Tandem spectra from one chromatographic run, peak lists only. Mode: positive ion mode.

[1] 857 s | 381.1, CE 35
Ion m/z           RelativeIntensity
201.0             855
219.0             1000
243.1             295
263.0             310
263.9             217
291.0             133
320.6             169
324.3             115
362.3             203
363.1             526

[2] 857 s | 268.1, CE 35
Ion m/z           RelativeIntensity
135.9             1000

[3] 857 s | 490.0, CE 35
Ion m/z           RelativeIntensity
258.0             62
273.9             57
410.1             1000
471.4             77
472.2             70

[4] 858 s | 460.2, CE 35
Ion m/z           RelativeIntensity
279.9             1000
295.9             242
297.8             812
324.7             850
344.3             222
345.3             394
351.9             347
362.1             550
396.0             432
442.1             700

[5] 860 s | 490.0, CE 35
Ion m/z           RelativeIntensity
276.0             47
377.1             68
410.1             1000
472.4             61

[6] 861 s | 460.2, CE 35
Ion m/z           RelativeIntensity
162.9             224
280.0             880
295.2             189
297.9             930
325.1             373
359.7             179
362.0             1000
414.0             297
442.0             562
443.1             203

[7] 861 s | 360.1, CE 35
Ion m/z           RelativeIntensity
198.1             62
270.2             133
270.9             62
289.0             95
300.1             143
306.9             80
324.7             1000
342.1             283
342.8             636
350.6             137

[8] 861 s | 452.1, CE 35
Ion m/z           RelativeIntensity
197.1             286
272.6             244
317.0             222
318.0             239
362.0             332
371.1             483
374.1             1000
419.6             210
434.1             409
435.1             319

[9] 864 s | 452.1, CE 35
Ion m/z           RelativeIntensity
179.0             481
318.0             462
322.9             451
334.9             521
335.7             381
372.1             404
373.9             513
415.7             1000
434.0             540
434.7             357

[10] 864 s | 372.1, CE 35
Ion m/z           RelativeIntensity
141.9             107
209.9             1000
282.0             43
339.0             135
354.2             59

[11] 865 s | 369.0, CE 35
Ion m/z           RelativeIntensity
249.0             368
260.9             313
278.8             1000
308.9             445
350.9             107

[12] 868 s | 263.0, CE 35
Ion m/z           RelativeIntensity
117.8             103
145.9             99
199.0             78
216.9             542
227.1             131
228.0             225
234.8             90
244.1             402
245.0             1000
246.1             168

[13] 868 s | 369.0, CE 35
Ion m/z           RelativeIntensity
249.0             428
260.9             307
278.9             1000
308.9             547
351.0             113

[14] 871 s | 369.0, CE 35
Ion m/z           RelativeIntensity
248.9             378
260.9             298
278.8             1000
308.9             488
350.9             99

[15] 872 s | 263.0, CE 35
Ion m/z           RelativeIntensity
118.0             92
144.9             81
206.1             95
217.0             448
226.9             102
228.0             155
235.0             256
244.2             283
245.0             1000
246.0             156

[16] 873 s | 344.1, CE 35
Ion m/z           RelativeIntensity
269.0             412
326.1             1000

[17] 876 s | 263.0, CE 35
Ion m/z           RelativeIntensity
198.9             128
216.3             125
217.0             627
218.1             111
227.0             112
228.0             146
235.1             152
244.0             172
245.1             1000
245.9             119

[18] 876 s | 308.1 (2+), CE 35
Ion m/z           RelativeIntensity
161.9             244
178.9             1000
233.0             185
290.0             116

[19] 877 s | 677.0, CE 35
Ion m/z           RelativeIntensity
214.6             293
228.8             300
462.6             231
473.9             501
497.0             422
528.0             263
543.0             1000
594.4             231
630.3             239
659.1             808

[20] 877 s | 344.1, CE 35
Ion m/z           RelativeIntensity
225.1             41
269.0             400
326.1             1000
327.1             41

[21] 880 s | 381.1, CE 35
Ion m/z           RelativeIntensity
200.2             183
201.0             1000
219.0             915
243.1             175
260.9             744
290.9             400
321.0             661
335.0             175
345.0             179
363.0             795

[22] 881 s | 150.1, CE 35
Ion m/z           RelativeIntensity
103.9             345
132.9             1000

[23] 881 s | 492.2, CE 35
Ion m/z           RelativeIntensity
149.9             687
341.1             83
346.3             97
353.2             50
358.1             117
392.3             89
410.1             264
412.1             1000
473.3             89
474.2             186

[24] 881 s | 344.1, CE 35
Ion m/z           RelativeIntensity
225.0             45
269.0             408
326.1             1000

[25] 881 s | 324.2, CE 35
Ion m/z           RelativeIntensity
212.1             40
268.1             1000

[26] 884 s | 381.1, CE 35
Ion m/z           RelativeIntensity
200.9             786
219.0             1000
243.0             92
261.0             286
264.2             107
273.0             77
290.9             448
320.8             675
335.1             129
363.0             778

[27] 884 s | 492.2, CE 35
Ion m/z           RelativeIntensity
150.0             1000
296.5             53
312.2             89
410.1             115
412.1             364
434.5             139
435.7             85
447.3             86
474.1             196
474.9             51

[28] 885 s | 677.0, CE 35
Ion m/z           RelativeIntensity
350.2             421
453.2             248
462.5             257
496.8             342
543.0             600
547.3             347
592.9             271
612.3             335
657.8             379
659.2             1000

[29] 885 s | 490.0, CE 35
Ion m/z           RelativeIntensity
258.0             44
274.0             64
358.7             79
359.3             88
377.2             175
410.1             1000

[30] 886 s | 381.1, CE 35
Ion m/z           RelativeIntensity
200.4             323
201.0             1000
219.0             837
234.9             109
260.9             538
272.8             218
290.9             592
321.0             436
345.0             99
363.1             995

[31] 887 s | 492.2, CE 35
Ion m/z           RelativeIntensity
150.0             1000
260.0             44
341.1             149
357.9             106
359.1             42
360.1             50
377.8             58
412.1             319
474.0             63

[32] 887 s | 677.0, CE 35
Ion m/z           RelativeIntensity
496.9             290
515.0             342
542.9             1000
578.8             458
586.1             416
587.0             587
616.9             386
641.2             311
657.8             370
659.4             906

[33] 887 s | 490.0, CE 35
Ion m/z           RelativeIntensity
273.9             75
343.1             43
358.5             75
359.3             184
377.3             173
410.1             1000
472.0             56
481.5             54

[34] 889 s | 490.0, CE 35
Ion m/z           RelativeIntensity
359.1             111
377.2             133
410.1             1000
472.2             57

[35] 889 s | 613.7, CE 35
Ion m/z           RelativeIntensity
355.2             571
356.2             64
484.1             1000
485.1             116
538.2             62
542.6             41
595.2             226
596.0             43

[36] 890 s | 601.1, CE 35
Ion m/z           RelativeIntensity
209.9             214
371.5             277
372.1             1000
452.0             154
503.3             61
520.5             430
521.2             81
582.7             100
583.4             103
584.4             64

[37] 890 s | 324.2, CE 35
Ion m/z           RelativeIntensity
268.2             1000

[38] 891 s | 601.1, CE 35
Ion m/z           RelativeIntensity
210.0             93
339.1             78
356.9             49
358.4             53
371.9             1000
421.4             50
451.9             80
520.6             349
582.6             66
583.4             86

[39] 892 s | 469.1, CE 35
Ion m/z           RelativeIntensity
204.8             175
307.0             483
320.0             193
334.9             555
340.2             298
405.1             165
417.8             257
420.9             195
425.0             174
451.1             1000

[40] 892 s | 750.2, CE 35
Ion m/z           RelativeIntensity
426.2             549
560.1             302
570.1             335
572.9             790
576.6             593
615.8             1000
652.8             826
721.2             624
729.9             456
731.1             415

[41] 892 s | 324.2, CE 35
Ion m/z           RelativeIntensity
268.1             1000

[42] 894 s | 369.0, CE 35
Ion m/z           RelativeIntensity
248.9             376
260.9             332
278.9             1000
308.9             521
351.0             147

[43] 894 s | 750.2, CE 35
Ion m/z           RelativeIntensity
508.3             267
558.3             202
588.2             202
600.9             214
615.0             434
631.2             225
651.6             1000
713.8             594
731.4             349
733.0             461

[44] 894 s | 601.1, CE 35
Ion m/z           RelativeIntensity
209.9             224
357.0             77
371.9             1000
408.6             80
438.7             80
451.5             297
466.8             110
472.2             150
520.5             407
582.8             106

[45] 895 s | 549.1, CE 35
Ion m/z           RelativeIntensity
278.9             45
308.8             46
324.8             96
354.8             182
369.1             1000
415.0             692

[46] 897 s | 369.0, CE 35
Ion m/z           RelativeIntensity
248.9             396
260.9             326
278.8             1000
308.9             511
351.0             119

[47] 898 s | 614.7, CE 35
Ion m/z           RelativeIntensity
355.2             254
370.0             111
434.1             193
440.8             89
465.0             147
484.0             236
485.1             1000
486.1             222
595.8             114
596.5             202

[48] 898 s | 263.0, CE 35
Ion m/z           RelativeIntensity
149.1             165
172.9             99
200.9             96
206.1             125
216.9             909
234.5             93
235.1             222
244.0             292
245.0             1000
245.9             192

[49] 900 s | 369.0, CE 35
Ion m/z           RelativeIntensity
248.9             374
260.9             297
278.8             1000
308.9             484
350.9             121

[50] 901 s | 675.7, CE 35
Ion m/z           RelativeIntensity
366.9             228
418.3             302
483.1             411
495.1             609
541.0             1000
555.1             423
640.3             346
657.2             411
658.2             330
659.2             353

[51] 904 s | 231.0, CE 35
Ion m/z           RelativeIntensity
158.8             149
167.8             114
169.0             288
173.1             143
184.0             159
184.9             1000
195.0             114
212.1             467
213.1             659
213.9             130

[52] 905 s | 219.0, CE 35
Ion m/z           RelativeIntensity
85.9              150
90.0              159
160.0             72
173.0             221
174.9             62
191.0             1000
200.4             115
201.1             470
202.1             220
203.1             89

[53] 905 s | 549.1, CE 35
Ion m/z           RelativeIntensity
249.0             56
309.0             41
324.8             76
354.8             117
369.0             1000
414.9             535

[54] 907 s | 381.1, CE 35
Ion m/z           RelativeIntensity
200.9             184
219.0             172
275.0             105
290.7             79
319.0             98
337.0             128
345.0             188
362.4             72
363.0             1000

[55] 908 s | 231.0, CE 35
Ion m/z           RelativeIntensity
157.9             156
167.9             162
169.0             535
173.1             149
183.9             272
184.9             1000
186.8             213
212.1             374
213.1             538
214.0             216

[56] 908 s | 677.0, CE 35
Ion m/z           RelativeIntensity
335.1             289
466.8             209
484.7             466
498.1             419
499.4             129
543.1             1000
578.7             240
597.4             140
658.4             303
659.1             139

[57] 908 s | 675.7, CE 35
Ion m/z           RelativeIntensity
359.2             229
483.8             771
495.2             497
499.6             254
531.2             233
540.9             1000
585.2             347
594.6             177
654.8             339
659.4             168

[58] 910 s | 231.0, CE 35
Ion m/z           RelativeIntensity
113.8             293
158.8             246
163.5             257
168.0             257
169.0             812
184.0             418
184.9             977
212.2             757
213.0             1000
214.2             297

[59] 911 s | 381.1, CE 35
Ion m/z           RelativeIntensity
200.9             73
219.0             101
275.0             101
290.9             60
319.0             65
337.1             160
344.9             86
363.0             1000

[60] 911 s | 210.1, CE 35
Ion m/z           RelativeIntensity
174.8             60
192.8             1000

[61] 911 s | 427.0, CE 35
Ion m/z           RelativeIntensity
298.1             143
306.9             854
318.9             892
321.0             55
336.8             1000
366.9             893
383.0             57
390.9             104
409.1             830

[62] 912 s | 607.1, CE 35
Ion m/z           RelativeIntensity
427.0             1000

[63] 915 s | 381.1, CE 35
Ion m/z           RelativeIntensity
201.0             73
218.8             71
275.0             139
291.0             55
319.0             108
336.9             142
345.0             115
362.9             1000

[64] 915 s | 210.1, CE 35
Ion m/z           RelativeIntensity
174.8             54
192.8             1000

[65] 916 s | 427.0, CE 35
Ion m/z           RelativeIntensity
298.1             105
306.9             703
318.9             797
321.0             42
336.8             1000
366.9             882
391.0             115
409.0             815

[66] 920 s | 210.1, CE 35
Ion m/z           RelativeIntensity
174.9             59
192.8             1000

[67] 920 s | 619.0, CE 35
Ion m/z           RelativeIntensity
409.0             43
427.0             1000
439.1             238
600.7             57

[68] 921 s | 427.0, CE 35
Ion m/z           RelativeIntensity
298.0             108
306.9             736
319.0             751
336.9             1000
367.0             866
383.1             77
390.9             129
409.0             751

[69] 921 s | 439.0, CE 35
Ion m/z           RelativeIntensity
333.0             67
376.9             65
394.2             44
395.1             68
403.0             99
420.9             1000

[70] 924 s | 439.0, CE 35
Ion m/z           RelativeIntensity
333.0             69
376.9             50
393.8             44
394.9             85
403.0             100
420.9             1000

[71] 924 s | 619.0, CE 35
Ion m/z           RelativeIntensity
409.0             49
427.0             1000
439.1             266
600.6             88

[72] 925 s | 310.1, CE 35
Ion m/z           RelativeIntensity
118.0             1000
181.1             138
234.9             44
292.1             194

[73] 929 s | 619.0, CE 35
Ion m/z           RelativeIntensity
426.9             1000
439.0             223
600.4             75

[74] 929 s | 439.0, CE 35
Ion m/z           RelativeIntensity
333.0             66
376.9             50
394.0             44
394.9             100
403.0             96
420.9             1000

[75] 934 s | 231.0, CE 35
Ion m/z           RelativeIntensity
100.0             161
114.9             157
158.9             239
160.9             139
168.9             348
184.8             977
202.4             291
212.1             1000
213.0             887
214.0             347

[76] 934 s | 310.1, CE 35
Ion m/z           RelativeIntensity
117.8             1000
180.9             126
214.1             51
264.1             41
291.5             50
292.2             145
293.2             46

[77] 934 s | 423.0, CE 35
Ion m/z           RelativeIntensity
147.2             48
231.0             81
254.2             48
294.2             45
335.0             47
360.8             65
361.4             45
363.0             50
387.1             51
405.1             1000

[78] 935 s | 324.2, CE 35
Ion m/z           RelativeIntensity
268.1             1000

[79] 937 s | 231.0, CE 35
Ion m/z           RelativeIntensity
140.1             146
147.2             131
173.3             144
183.9             165
185.0             547
202.1             170
202.7             157
212.0             706
213.0             1000
214.3             167

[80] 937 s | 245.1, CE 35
Ion m/z           RelativeIntensity
112.8             1000
227.0             74

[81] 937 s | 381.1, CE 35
Ion m/z           RelativeIntensity
201.0             55
219.0             64
274.9             114
291.0             45
318.9             83
337.0             133
345.0             99
362.9             1000

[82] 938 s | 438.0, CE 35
Ion m/z           RelativeIntensity
392.0             41
394.0             1000

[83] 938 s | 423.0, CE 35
Ion m/z           RelativeIntensity
230.8             108
317.1             150
335.1             103
361.3             64
376.9             87
387.1             67
403.2             164
404.3             119
405.1             1000
411.3             114

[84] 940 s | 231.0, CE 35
Ion m/z           RelativeIntensity
142.8             328
168.8             642
172.1             332
184.5             1000
185.2             293
189.2             304
202.2             546
212.2             506
213.0             449
213.9             478

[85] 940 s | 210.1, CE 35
Ion m/z           RelativeIntensity
174.9             63
192.8             1000

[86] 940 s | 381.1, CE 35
Ion m/z           RelativeIntensity
201.0             65
219.0             71
275.0             132
319.0             92
336.8             250
345.0             106
363.0             1000

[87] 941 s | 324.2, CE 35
Ion m/z           RelativeIntensity
268.1             1000

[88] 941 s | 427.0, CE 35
Ion m/z           RelativeIntensity
298.0             108
307.0             715
319.0             743
336.8             852
366.9             1000
383.0             102
391.0             129
409.0             729

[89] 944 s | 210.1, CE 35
Ion m/z           RelativeIntensity
174.8             61
192.8             1000

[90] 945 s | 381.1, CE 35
Ion m/z           RelativeIntensity
201.0             84
219.0             91
275.0             125
319.0             88
334.9             41
336.9             252
344.9             81
362.9             1000

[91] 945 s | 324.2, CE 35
Ion m/z           RelativeIntensity
268.1             1000

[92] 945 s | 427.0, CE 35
Ion m/z           RelativeIntensity
298.0             132
307.0             766
319.0             924
321.0             67
336.3             118
337.0             1000
366.9             992
383.0             168
391.0             109
409.1             892

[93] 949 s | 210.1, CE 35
Ion m/z           RelativeIntensity
174.9             56
192.8             1000

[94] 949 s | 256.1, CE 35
Ion m/z           RelativeIntensity
123.9             1000

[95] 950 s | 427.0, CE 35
Ion m/z           RelativeIntensity
298.1             121
307.0             745
319.0             765
321.1             57
336.8             1000
349.0             57
366.8             960
383.0             83
391.0             132
409.1             964

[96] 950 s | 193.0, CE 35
Ion m/z           RelativeIntensity
146.8             148
148.1             41
164.8             67
174.9             1000
176.1             53

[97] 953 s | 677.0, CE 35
Ion m/z           RelativeIntensity
348.0             388
433.3             169
485.0             748
524.8             579
527.3             262
543.1             330
642.4             182
659.0             1000

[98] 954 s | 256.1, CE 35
Ion m/z           RelativeIntensity
123.9             1000

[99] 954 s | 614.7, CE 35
Ion m/z           RelativeIntensity
323.1             553
356.2             718
422.9             1000
423.5             238
479.9             411
481.5             201
485.0             495
495.4             197
596.2             254
606.2             356

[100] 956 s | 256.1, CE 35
Ion m/z           RelativeIntensity
123.9             1000

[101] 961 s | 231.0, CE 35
Ion m/z           RelativeIntensity
159.0             283
168.9             291
173.1             214
184.3             183
185.0             1000
195.0             249
203.1             165
212.4             638
213.0             965
214.1             457

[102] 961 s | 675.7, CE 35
Ion m/z           RelativeIntensity
392.6             568
427.1             258
482.9             710
495.1             207
498.7             878
562.1             224
578.0             1000
591.4             895
619.0             585

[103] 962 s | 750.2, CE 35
Ion m/z           RelativeIntensity
237.2             835
558.1             734
652.0             591
690.6             231
705.7             1000
732.4             870

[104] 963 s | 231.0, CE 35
Ion m/z           RelativeIntensity
159.0             225
169.0             505
170.2             244
184.0             189
184.9             1000
202.1             294
203.0             191
212.0             881
213.1             921
214.1             439

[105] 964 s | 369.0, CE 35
Ion m/z           RelativeIntensity
249.0             349
260.9             308
278.9             1000
308.8             499
351.0             127

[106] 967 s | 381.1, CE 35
Ion m/z           RelativeIntensity
200.8             221
218.9             91
263.8             43
275.0             95
291.0             46
305.2             50
318.9             109
336.9             403
345.0             76
362.9             1000

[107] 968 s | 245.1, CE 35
Ion m/z           RelativeIntensity
112.8             1000
227.0             81

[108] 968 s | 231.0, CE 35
Ion m/z           RelativeIntensity
168.9             326
173.1             255
184.1             400
185.0             1000
189.6             145
202.2             297
203.0             218
212.0             798
213.0             804
214.1             198

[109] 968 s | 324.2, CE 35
Ion m/z           RelativeIntensity
268.1             1000

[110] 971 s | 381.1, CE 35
Ion m/z           RelativeIntensity
200.9             140
219.0             124
275.0             71
290.9             66
319.0             99
337.0             387
345.0             106
362.9             1000

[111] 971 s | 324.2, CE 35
Ion m/z           RelativeIntensity
268.1             1000

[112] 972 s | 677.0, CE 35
Ion m/z           RelativeIntensity
484.9             272
497.0             1000
546.7             581
578.5             652
632.7             425
633.8             836
656.7             673
659.9             532

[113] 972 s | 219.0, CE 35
Ion m/z           RelativeIntensity
86.0              63
89.8              173
173.0             344
183.0             50
189.2             60
190.4             76
191.1             1000
201.0             661
202.0             312

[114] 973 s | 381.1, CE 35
Ion m/z           RelativeIntensity
201.0             77
219.0             53
247.1             45
275.0             109
290.9             65
319.0             99
335.9             63
337.0             327
345.0             60
362.9             1000

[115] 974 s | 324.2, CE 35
Ion m/z           RelativeIntensity
268.2             1000

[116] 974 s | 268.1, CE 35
Ion m/z           RelativeIntensity
135.9             1000

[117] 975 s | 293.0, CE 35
Ion m/z           RelativeIntensity
177.0             132
202.9             418
246.8             1000
274.9             264

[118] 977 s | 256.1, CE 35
Ion m/z           RelativeIntensity
123.9             1000

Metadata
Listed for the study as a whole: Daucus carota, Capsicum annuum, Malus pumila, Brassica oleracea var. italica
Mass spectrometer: LTQ-FT (Thermo Fisher Scientific)
Sample: isolate: KDRI2022_SE62_KP005; tissue: shoot; organism: Brassica rapa var. pekinensis
Dataset: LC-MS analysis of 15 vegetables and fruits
